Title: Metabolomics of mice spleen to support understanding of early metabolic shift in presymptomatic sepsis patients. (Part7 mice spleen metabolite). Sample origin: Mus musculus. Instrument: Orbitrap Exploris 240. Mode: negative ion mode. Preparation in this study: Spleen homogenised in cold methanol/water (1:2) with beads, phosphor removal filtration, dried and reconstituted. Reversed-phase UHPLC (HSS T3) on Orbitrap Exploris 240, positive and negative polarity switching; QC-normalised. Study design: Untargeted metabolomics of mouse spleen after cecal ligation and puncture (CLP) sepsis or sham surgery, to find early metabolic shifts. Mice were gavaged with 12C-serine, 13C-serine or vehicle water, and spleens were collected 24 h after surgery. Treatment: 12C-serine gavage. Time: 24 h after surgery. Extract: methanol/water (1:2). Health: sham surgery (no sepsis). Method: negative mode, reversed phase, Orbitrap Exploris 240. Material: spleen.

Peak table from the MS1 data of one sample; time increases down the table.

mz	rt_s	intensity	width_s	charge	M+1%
180.900	243	1.4e5	121	-	-
136.863	243	1.1e5	11	-	-
187.861	243	6.1e4	6	-	-
122.894	244	5.5e4	47	-	-
116.928	245	2.3e5	6	-	-
102.949	248	2.9e5	6	-	-
233.931	248	1.7e5	120	-	-
342.997	249	2.8e5	3	-	-
101.941	249	1.9e5	102	-	-
596.882	249	1.5e5	3	1	33
389.003	249	1.5e5	3	-	-
213.918	249	8.8e4	3	-	-
158.908	249	6.9e4	27	-	-
146.931	249	5.7e4	57	-	-
264.981	249	3.9e5	7	-	-
321.015	249	3.0e5	7	1	10
143.935	249	1.8e5	57	-	-
273.015	249	1.3e5	7	-	-
266.978	249	1.2e5	8	-	-
254.952	249	1.1e5	8	-	-
370.162	249	8.8e4	3	-	-
256.949	249	7.8e4	8	-	-
287.987	249	7.7e4	3	-	-
392.945	249	6.6e4	9	-	-
523.032	249	6.4e4	7	1	26
292.000	249	5.8e4	3	-	-
681.971	250	1.3e5	7	-	-
608.121	250	1.2e5	5	1	30
166.051	250	1.0e5	5	-	-
373.076	250	6.9e4	6	-	-
103.920	251	1.3e5	8	-	-
421.948	251	1.2e5	7	1	15
434.951	251	1.1e5	7	-	-
314.114	251	9.6e4	5	-	-
274.023	251	9.1e4	5	-	-
396.076	251	8.2e4	6	1	19
637.124	251	6.1e4	5	1	24
284.026	251	4.4e5	6	1	13
852.300	251	3.2e5	5	1	40
519.038	251	1.9e5	5	1	31
404.109	251	1.8e5	5	1	17
255.960	251	1.5e5	6	-	-
317.021	251	1.5e5	5	1	20
130.087	251	1.5e5	5	-	-
489.199	251	1.5e5	5	1	31
937.389	251	1.3e5	4	1	46
89.941	251	1.2e5	6	-	-
257.957	251	1.2e5	5	-	-
462.241	251	1.1e5	3	-	-
401.198	251	1.1e5	4	-	-
508.184	251	1.1e5	5	1	25
369.115	251	1.1e5	3	-	-
248.023	251	1.0e5	5	-	-
722.213	251	9.6e4	5	1	34
213.010	251	9.2e4	5	-	-
229.025	251	9.0e4	5	-	-
443.193	251	8.4e4	4	-	-
230.012	251	7.0e4	5	-	-
693.211	251	6.9e4	5	1	46
314.094	251	5.8e4	5	-	-
283.029	251	5.7e4	4	-	-
350.070	252	4.7e5	6	1	22
358.104	252	4.4e5	5	1	14
377.151	252	3.2e5	5	1	16
559.181	252	2.0e5	5	1	28
363.107	252	1.7e5	5	1	13
481.165	252	1.5e5	4	1	26
306.080	252	1.5e5	5	1	14
232.028	252	1.3e5	5	-	-
507.037	252	1.3e5	5	-	-
387.943	252	9.9e4	7	1	18
219.983	252	9.9e4	5	-	-
767.060	252	8.6e4	4	1	44
349.868	252	8.3e4	9	-	-
344.006	252	7.3e4	6	-	-
256.031	252	6.7e4	5	-	-
217.004	252	5.7e4	5	-	-
319.036	252	5.7e4	6	-	-
431.954	252	5.6e4	7	-	-
433.948	253	4.4e5	7	-	-
219.081	253	3.7e5	4	1	10
220.991	253	3.1e5	6	-	-
222.988	253	1.0e5	6	-	-
87.925	253	9.8e4	7	-	-
377.089	253	9.1e4	6	-	-
449.093	253	6.3e4	4	-	-
288.995	253	6.0e4	6	-	-
246.056	253	5.7e4	7	-	-
282.030	253	5.7e4	6	-	-
474.092	253	4.5e5	7	1	20
235.076	253	2.7e5	5	1	10
428.086	253	2.6e5	7	1	21
403.087	253	2.2e5	4	1	23
317.998	253	1.5e5	5	1	11
126.881	253	1.4e5	11	-	-
419.082	253	1.2e5	4	1	28
307.969	254	1.1e5	5	-	-
128.878	254	8.4e4	7	-	-
464.063	254	5.9e4	7	-	-
343.946	254	5.6e4	4	-	-
342.997	255	2.3e5	3	-	-
162.839	255	2.0e5	5	-	-
447.131	255	1.6e5	3	-	-
389.003	255	1.2e5	4	-	-
332.969	255	7.3e4	3	-	-
213.918	255	5.9e4	4	-	-
362.042	255	1.6e5	4	1	14
352.013	255	1.3e5	4	1	13
341.984	255	1.1e5	4	-	-
187.109	255	7.0e4	4	-	-
360.062	256	1.5e5	5	1	15
343.981	256	6.4e4	4	-	-
350.034	256	6.1e4	4	-	-
365.043	257	6.2e4	4	-	-
274.973	257	3.6e5	3	1	9
130.051	257	3.3e5	3	-	-
234.956	257	1.8e5	3	-	-
587.353	257	1.8e5	3	1	27
279.954	257	1.6e5	4	-	-
264.945	257	1.6e5	4	-	-
325.959	257	9.6e4	4	-	-
88.040	257	8.8e4	4	-	-
136.028	257	8.5e4	3	-	-
516.925	257	7.4e4	3	-	-
380.886	257	6.9e4	5	-	-
310.950	257	6.3e4	4	-	-
302.942	257	5.9e4	3	-	-
320.979	257	5.6e4	3	-	-
173.093	258	9.1e4	4	-	-
217.083	259	2.0e5	3	-	-
117.019	259	1.5e5	3	-	-
185.057	259	5.6e4	3	-	-
808.419	259	1.6e5	2	1	39
179.936	259	1.1e5	10	-	-
199.899	259	1.0e5	9	-	-
236.930	259	1.0e5	10	-	-
153.913	259	8.6e4	9	-	-
231.871	259	8.2e4	8	-	-
275.919	259	6.0e4	8	-	-
229.874	260	2.4e5	8	-	-
239.903	260	1.9e5	10	-	-
238.875	260	1.0e5	5	-	-
257.914	260	9.4e4	9	-	-
127.870	261	5.3e5	5	-	-
197.902	261	3.3e5	8	-	-
207.837	261	2.7e5	5	-	-
205.840	261	2.6e5	5	-	-
219.845	261	1.7e5	6	-	-
307.856	261	1.2e5	10	-	-
221.842	261	1.0e5	6	-	-
511.793	261	1.0e5	6	-	-
223.902	261	9.6e4	8	-	-
133.907	261	9.4e4	10	-	-
219.863	261	9.4e4	5	-	-
248.904	261	8.8e4	8	-	-
129.867	261	8.1e4	5	-	-
465.787	261	7.5e4	5	1	32
187.874	261	7.3e4	5	-	-
252.916	261	6.0e4	6	1	18
213.873	261	5.7e4	5	-	-
100.934	261	1.7e5	5	-	-
163.847	261	1.1e5	5	-	-
209.834	261	1.1e5	4	-	-
161.850	261	1.1e5	5	-	-
303.914	261	1.0e5	8	-	-
197.808	261	1.0e5	4	-	-
293.885	261	8.1e4	5	-	-
257.819	261	7.2e4	6	-	-
148.879	261	7.1e4	5	-	-
91.912	261	6.8e4	10	-	-
831.397	261	6.7e4	2	-	-
195.811	261	5.9e4	6	-	-
255.822	261	5.8e4	5	-	-
123.878	261	5.7e4	5	-	-
395.241	262	3.6e5	3	-	-
160.842	262	2.7e5	6	-	-
180.900	262	1.6e5	5	-	-
136.910	262	1.5e5	6	-	-
126.881	262	1.5e5	6	-	-
155.874	262	1.2e5	5	-	-
170.871	262	1.2e5	5	-	-
128.878	262	9.6e4	6	-	-
157.872	262	8.5e4	5	-	-
183.848	262	8.3e4	8	-	-
187.861	262	7.9e4	6	-	-
172.868	262	7.8e4	6	-	-
326.830	262	5.9e4	5	-	-
185.845	262	5.7e4	5	-	-
238.858	262	5.6e4	5	-	-
371.006	263	3.0e5	2	-	-
162.839	263	2.8e5	6	-	-
407.009	263	1.7e5	2	-	-
396.980	263	1.0e5	2	-	-
164.836	263	8.6e4	7	-	-
137.036	263	6.0e4	3	-	-
302.951	263	5.7e4	2	-	-
362.042	264	4.2e5	3	1	11
341.984	264	3.6e5	3	1	25
352.013	264	3.1e5	3	-	-
315.204	264	2.3e5	3	-	-
